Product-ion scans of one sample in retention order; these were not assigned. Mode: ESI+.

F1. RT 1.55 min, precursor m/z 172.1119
172.1116 ... 100%
126.0368 ... 14%
148.9766 ... 10%
130.9659 ... 4%
125.9605 ... 3%
166.9877 ... 3%
107.9497 ... 1%

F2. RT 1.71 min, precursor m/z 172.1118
172.1116 ... 100%
126.0368 ... 15%
148.9765 ... 11%
130.9660 ... 5%
125.9606 ... 3%
166.9873 ... 2%
107.9491 ... 1%
126.1260 ... 1%

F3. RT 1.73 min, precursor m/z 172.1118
172.1117 ... 100%
126.0368 ... 14%
148.9767 ... 11%
130.9659 ... 4%
125.9606 ... 3%
166.9874 ... 3%
107.9495 ... 1%
126.1269 ... 1%
126.0906 ... 1%

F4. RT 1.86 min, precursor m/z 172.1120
172.1118 ... 100%
126.0369 ... 12%
148.9768 ... 10%
130.9661 ... 3%
125.9608 ... 3%
166.9872 ... 2%
107.9497 ... 2%
126.1268 ... 1%
118.8936 ... 1%
144.0464 ... 1%
148.9427 ... 1%

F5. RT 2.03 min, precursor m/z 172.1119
172.1119 ... 100%
126.0370 ... 13%
148.9768 ... 8%
130.9661 ... 4%
125.9611 ... 3%
166.9874 ... 2%
107.9499 ... 1%
126.1268 ... 1%
144.0473 ... 1%

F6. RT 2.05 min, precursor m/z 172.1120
172.1118 ... 100%
126.0370 ... 13%
148.9768 ... 10%
130.9661 ... 4%
125.9610 ... 3%
107.9505 ... 2%
166.9878 ... 2%
126.1279 ... 2%

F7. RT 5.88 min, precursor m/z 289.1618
257.1353 ... 100%
289.1612 ... 72%
271.1509 ... 44%

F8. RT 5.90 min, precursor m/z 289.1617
257.1353 ... 100%
289.1613 ... 68%
271.1510 ... 41%

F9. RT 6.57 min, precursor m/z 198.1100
180.1016 ... 100%
163.0751 ... 19%
135.0802 ... 12%
198.1120 ... 7%
137.0958 ... 5%

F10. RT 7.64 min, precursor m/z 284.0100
268.9867 ... 100%
175.0990 ... 52%
284.0101 ... 52%
256.0153 ... 51%
203.0939 ... 14%

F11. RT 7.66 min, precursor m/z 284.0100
268.9868 ... 100%
175.0991 ... 56%
256.0154 ... 53%
284.0103 ... 52%
203.0940 ... 15%

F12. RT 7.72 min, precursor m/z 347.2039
315.1772 ... 100%
329.1929 ... 82%
347.2038 ... 72%

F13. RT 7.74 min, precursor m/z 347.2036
329.1932 ... 100%
347.2042 ... 71%
315.1775 ... 65%

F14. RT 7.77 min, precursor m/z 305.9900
290.9685 ... 100%
220.0965 ... 16%
305.9918 ... 13%
205.0729 ... 11%

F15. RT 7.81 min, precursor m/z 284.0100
268.9861 ... 100%
284.0096 ... 51%
256.0148 ... 51%
175.0987 ... 46%
203.0935 ... 14%

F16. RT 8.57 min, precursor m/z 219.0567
219.0573 ... 100%
159.0204 ... 33%
202.0445 ... 12%
125.0054 ... 2%

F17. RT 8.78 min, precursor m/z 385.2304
194.1146 ... 100%
214.1044 ... 53%
171.0987 ... 17%

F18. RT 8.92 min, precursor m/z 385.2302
194.1146 ... 100%
214.1044 ... 52%
171.0987 ... 15%

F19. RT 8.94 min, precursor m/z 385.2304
194.1146 ... 100%
214.1044 ... 55%
171.0988 ... 16%

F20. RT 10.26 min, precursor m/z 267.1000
225.0868 ... 100%
207.0761 ... 26%
267.0974 ... 17%
196.0838 ... 6%
155.0448 ... 4%

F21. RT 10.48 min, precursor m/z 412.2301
412.2310 ... 100%
221.1149 ... 24%
228.1196 ... 19%
214.1049 ... 18%
171.0988 ... 8%
127.1000 ... 5%
274.1796 ... 5%
244.7556 ... 4%
83.0796 ... 4%
86.9989 ... 4%
59.0560 ... 4%
203.1884 ... 4%
339.1371 ... 4%
372.1292 ... 4%
133.9380 ... 4%
145.9524 ... 4%
359.8217 ... 4%
83.0691 ... 4%

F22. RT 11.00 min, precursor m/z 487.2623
296.1465 ... 100%
214.1047 ... 71%
487.2621 ... 22%
122.0575 ... 6%
171.0991 ... 5%
166.0471 ... 4%

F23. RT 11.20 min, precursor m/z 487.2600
296.1466 ... 100%
214.1047 ... 74%
487.2612 ... 19%
122.0574 ... 7%
166.0476 ... 6%
171.0981 ... 6%
153.0879 ... 4%

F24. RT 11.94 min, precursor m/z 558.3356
367.2198 ... 100%
214.1045 ... 35%
193.1308 ... 31%
558.3350 ... 15%

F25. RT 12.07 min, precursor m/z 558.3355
367.2199 ... 100%
214.1046 ... 38%
193.1308 ... 37%
558.3353 ... 17%

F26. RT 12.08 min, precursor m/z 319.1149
319.1159 ... 100%
291.7187 ... 4%

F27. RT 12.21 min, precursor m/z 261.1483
261.1498 ... 100%
201.1265 ... 11%
99.0437 ... 9%
205.0855 ... 9%
173.1317 ... 8%
159.0798 ... 7%
215.1423 ... 7%
107.0848 ... 6%
187.1108 ... 5%
173.0948 ... 5%
243.1360 ... 5%
177.0896 ... 4%
159.1160 ... 4%
161.0952 ... 4%
147.0790 ... 3%
145.1006 ... 3%
219.1354 ... 3%
107.0480 ... 3%
131.0846 ... 3%
187.0743 ... 3%
135.0796 ... 2%
160.0874 ... 2%
105.0687 ... 2%
178.0212 ... 2%
109.0639 ... 2%
179.0681 ... 2%
137.0945 ... 2%
113.9323 ... 2%

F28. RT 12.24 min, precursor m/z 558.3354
367.2202 ... 100%
214.1048 ... 44%
193.1310 ... 39%
558.3359 ... 14%

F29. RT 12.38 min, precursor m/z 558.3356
367.2195 ... 100%
214.1045 ... 44%
193.1308 ... 39%
558.3348 ... 21%

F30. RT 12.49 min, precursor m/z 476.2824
270.1671 ... 100%
476.2821 ... 28%
444.2558 ... 27%
314.1576 ... 8%
328.1724 ... 5%

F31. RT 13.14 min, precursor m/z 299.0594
299.0575 ... 100%
159.0799 ... 11%
182.8376 ... 7%
282.1053 ... 7%
110.0599 ... 7%
276.1255 ... 7%
250.1171 ... 6%
189.0899 ... 6%
59.0436 ... 6%
90.9510 ... 6%
243.1380 ... 6%
274.2545 ... 6%
68.8962 ... 6%
184.0369 ... 6%
61.0402 ... 6%
116.9354 ... 6%
106.0597 ... 6%
135.9674 ... 6%

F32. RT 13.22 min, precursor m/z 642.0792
642.0785 ... 100%
367.0169 ... 10%
365.0016 ... 9%
383.0131 ... 6%
368.0205 ... 5%
385.0268 ... 5%
366.0056 ... 5%
384.0188 ... 4%
349.0089 ... 2%
346.9927 ... 2%
228.0928 ... 2%
386.0311 ... 2%
639.0811 ... 1%
531.8060 ... 1%
86.9653 ... 1%
219.0571 ... 1%
640.0601 ... 1%
381.1055 ... 1%
395.0529 ... 1%
203.0782 ... 1%
203.0966 ... 1%
293.1327 ... 1%
361.8440 ... 1%
130.0933 ... 1%
64.0241 ... 1%
155.9689 ... 1%

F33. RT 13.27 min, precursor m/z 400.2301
171.0989 ... 100%
214.1046 ... 75%
209.1145 ... 43%

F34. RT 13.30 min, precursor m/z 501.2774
310.1619 ... 100%
296.1461 ... 96%
228.1201 ... 81%
501.2749 ... 34%
214.1046 ... 20%
122.0579 ... 6%
166.0467 ... 5%

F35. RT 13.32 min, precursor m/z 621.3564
256.1515 ... 100%
430.2404 ... 47%
214.1044 ... 23%
300.1406 ... 15%
621.3516 ... 9%

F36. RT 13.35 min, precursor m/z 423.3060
73.0644 ... 100%
270.1696 ... 58%
391.2230 ... 34%
186.1477 ... 27%
131.1059 ... 21%
228.1200 ... 19%
92.0157 ... 10%
321.8196 ... 9%
196.1333 ... 7%
199.8736 ... 7%
61.9580 ... 7%
369.0304 ... 6%
180.1008 ... 6%
147.1281 ... 6%
55.9999 ... 6%
374.2753 ... 6%
408.1906 ... 6%
217.1040 ... 6%

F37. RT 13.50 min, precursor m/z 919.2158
381.0559 ... 100%
399.0664 ... 41%
363.0445 ... 16%
353.0611 ... 12%
371.0715 ... 11%
404.0725 ... 5%

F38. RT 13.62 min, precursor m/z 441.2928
250.1774 ... 100%
214.1047 ... 57%
171.0989 ... 16%

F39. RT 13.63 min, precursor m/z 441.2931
250.1773 ... 100%
214.1046 ... 54%
171.0988 ... 17%

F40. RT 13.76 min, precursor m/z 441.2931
250.1775 ... 100%
214.1048 ... 55%
171.0990 ... 18%

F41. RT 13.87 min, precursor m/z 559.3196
368.2038 ... 100%
214.1046 ... 53%
559.3190 ... 10%
194.1149 ... 9%
369.2070 ... 7%

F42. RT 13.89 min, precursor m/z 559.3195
368.2041 ... 100%
214.1048 ... 57%
369.2074 ... 13%
559.3197 ... 10%
194.1150 ... 10%

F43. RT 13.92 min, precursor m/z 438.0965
301.9713 ... 100%
309.0047 ... 94%
294.0177 ... 90%
325.0359 ... 86%
276.0074 ... 79%
342.0388 ... 75%
265.9499 ... 67%
324.0281 ... 65%
283.9608 ... 64%
256.9737 ... 62%
310.0126 ... 58%
149.0230 ... 51%
273.9765 ... 39%
220.9524 ... 31%
284.9689 ... 31%
199.9758 ... 23%
237.9552 ... 21%
253.1071 ... 20%
248.9479 ... 20%
307.0250 ... 18%
306.0184 ... 17%
181.9651 ... 15%
312.0292 ... 13%
274.9842 ... 13%
343.0471 ... 12%
292.0030 ... 10%
183.9817 ... 10%
55.9344 ... 10%

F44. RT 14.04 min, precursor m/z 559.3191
368.2038 ... 100%
214.1047 ... 57%
194.1147 ... 10%
559.3189 ... 10%
369.2071 ... 9%

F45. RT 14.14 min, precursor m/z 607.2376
149.0230 ... 100%
193.0491 ... 81%
295.1169 ... 54%
385.0909 ... 44%
429.1163 ... 37%
189.0543 ... 34%
341.0647 ... 34%
255.0858 ... 32%
281.1013 ... 30%
473.1418 ... 15%
359.0752 ... 15%
227.0521 ... 11%
309.1324 ... 11%
233.0801 ... 9%
325.1263 ... 6%
133.0280 ... 6%
171.0439 ... 6%
443.1311 ... 4%

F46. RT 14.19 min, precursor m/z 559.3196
368.2039 ... 100%
214.1047 ... 61%
559.3188 ... 13%
194.1148 ... 10%

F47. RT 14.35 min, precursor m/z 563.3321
176.1067 ... 100%
204.1015 ... 64%

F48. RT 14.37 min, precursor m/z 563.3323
176.1067 ... 100%
204.1016 ... 59%

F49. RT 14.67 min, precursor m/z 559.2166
149.0230 ... 100%
193.0492 ... 52%
368.2038 ... 40%
354.1881 ... 37%
385.0911 ... 36%
341.0650 ... 36%
429.1170 ... 24%
217.0855 ... 20%
228.1199 ... 19%
199.0751 ... 19%
214.1046 ... 16%
359.0758 ... 14%
189.0542 ... 13%
255.0860 ... 12%
281.1014 ... 12%
261.1123 ... 8%
133.0284 ... 7%
473.1431 ... 7%
382.2191 ... 6%
69.0694 ... 6%
368.2407 ... 5%

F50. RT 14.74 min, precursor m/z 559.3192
368.2039 ... 100%
354.1883 ... 92%
228.1205 ... 46%
214.1046 ... 40%
559.3165 ... 22%
368.2409 ... 18%
382.2191 ... 15%
149.0236 ... 8%
200.0893 ... 8%
189.0547 ... 5%
180.0995 ... 5%
208.1302 ... 5%
171.0992 ... 4%

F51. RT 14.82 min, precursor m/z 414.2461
214.1048 ... 100%
171.0990 ... 72%
223.1303 ... 59%

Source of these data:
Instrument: Q Exactive
Run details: run type: blank
Title: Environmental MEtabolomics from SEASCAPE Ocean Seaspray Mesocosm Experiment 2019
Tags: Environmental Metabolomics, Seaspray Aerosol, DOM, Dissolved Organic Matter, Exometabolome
